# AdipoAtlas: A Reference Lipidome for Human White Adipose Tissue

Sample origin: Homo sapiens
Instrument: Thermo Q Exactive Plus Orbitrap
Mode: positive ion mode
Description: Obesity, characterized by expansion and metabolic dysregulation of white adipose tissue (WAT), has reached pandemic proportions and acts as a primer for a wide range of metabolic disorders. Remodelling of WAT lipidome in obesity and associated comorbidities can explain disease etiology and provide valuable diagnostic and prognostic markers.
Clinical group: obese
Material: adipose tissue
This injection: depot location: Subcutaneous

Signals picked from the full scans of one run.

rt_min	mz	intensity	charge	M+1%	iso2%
37.55	141.000	8.2e6	-	-	-
37.56	146.980	7.9e6	-	-	-
37.56	214.095	2.4e6	-	-	-
37.56	105.954	2.1e6	-	-	-
37.57	226.951	4.2e6	-	-	-
37.57	149.023	3.6e6	-	-	-
37.57	159.011	2.0e6	-	-	-
37.58	214.084	2.5e6	-	-	-
37.62	158.027	2.9e7	-	-	-
37.62	141.000	8.8e6	-	-	-
37.63	214.095	2.2e6	-	-	-
37.65	103.956	4.4e6	-	-	-
37.67	144.982	1.7e7	-	-	-
37.67	146.980	7.9e6	-	-	-
37.67	159.011	2.5e6	-	-	-
37.67	226.951	4.5e6	-	-	-
37.67	214.084	2.4e6	-	-	-
37.68	145.017	2.2e6	-	-	-
37.70	177.055	2.2e6	-	-	-
37.74	105.954	2.0e6	-	-	-
37.76	158.027	2.9e7	-	-	-
37.76	103.956	4.3e6	-	-	-
37.77	146.980	8.4e6	-	-	-
37.80	103.956	4.5e6	-	-	-
37.80	149.023	3.2e6	-	-	-
37.80	214.085	2.2e6	-	-	-
37.82	100.076	4.4e6	-	-	-
37.84	141.000	8.6e6	-	-	-
37.84	226.951	4.1e6	-	-	-
37.86	100.076	4.8e6	-	-	-
37.87	159.011	2.4e6	-	-	-
37.90	177.055	2.2e6	-	-	-
37.92	149.023	3.3e6	-	-	-
37.93	214.084	2.1e6	-	-	-
37.94	164.013	2.6e6	-	-	-
37.94	214.095	2.4e6	1	9	-
37.95	146.980	8.1e6	-	-	-
37.95	159.011	2.5e6	-	-	-
37.96	145.017	2.3e6	-	-	-
37.96	177.055	2.2e6	-	-	-
37.97	105.954	2.0e6	-	-	-
37.99	177.055	2.2e6	-	-	-
38.00	159.011	2.4e6	-	-	-
38.02	158.027	2.8e7	-	-	-
38.02	103.956	4.5e6	-	-	-
38.02	149.023	3.3e6	-	-	-
38.04	226.951	4.1e6	-	-	-
38.06	158.027	2.9e7	-	-	-
38.06	103.956	4.5e6	-	-	-
38.07	141.000	8.9e6	-	-	-
38.07	146.980	8.3e6	-	-	-
38.07	105.954	2.0e6	-	-	-
38.08	149.023	3.3e6	-	-	-
38.10	159.011	2.0e6	-	-	-
38.13	146.980	8.0e6	-	-	-
38.13	105.954	2.1e6	-	-	-
38.14	214.084	2.4e6	-	-	-
38.14	159.011	2.1e6	-	-	-
38.16	177.055	2.1e6	-	-	-
38.19	146.980	7.9e6	-	-	-
38.22	149.023	3.2e6	-	-	-
38.23	158.027	2.6e7	-	-	-
38.23	177.055	2.1e6	-	-	-
38.24	164.013	2.4e6	-	-	-
38.25	214.084	2.4e6	-	-	-
38.26	144.982	1.8e7	-	-	-
38.26	146.980	8.3e6	-	-	-
38.26	103.956	4.6e6	-	-	-
38.26	159.011	2.2e6	-	-	-
38.26	177.055	2.2e6	-	-	-
38.28	214.085	2.2e6	-	-	-
38.29	226.951	4.2e6	-	-	-
38.30	158.027	3.0e7	-	-	-
38.30	141.000	9.3e6	-	-	-
38.30	105.954	2.3e6	-	-	-
38.31	215.089	2.7e6	-	-	-
38.34	146.980	8.4e6	-	-	-
38.34	145.017	2.3e6	-	-	-
38.38	158.027	2.8e7	-	-	-
38.38	149.023	3.5e6	-	-	-
38.39	146.980	8.1e6	-	-	-
38.39	105.954	2.2e6	-	-	-
38.42	214.095	2.3e6	-	-	-
38.46	146.980	8.5e6	-	-	-
38.47	103.956	5.0e6	-	-	-
38.48	214.084	2.5e6	-	-	-
38.50	146.980	7.9e6	-	-	-
38.50	164.013	2.5e6	-	-	-
38.50	105.954	2.3e6	-	-	-
38.50	159.011	2.2e6	-	-	-
38.50	226.951	4.4e6	-	-	-
38.51	141.000	8.7e6	-	-	-
38.54	146.980	8.5e6	1	6	-
38.55	158.027	2.8e7	-	-	-
38.57	105.954	2.2e6	-	-	-
38.59	226.951	4.1e6	-	-	-
38.59	159.011	2.1e6	-	-	-
38.62	103.956	4.8e6	-	-	-
38.63	146.980	8.1e6	-	-	-
38.64	149.023	3.3e6	-	-	-
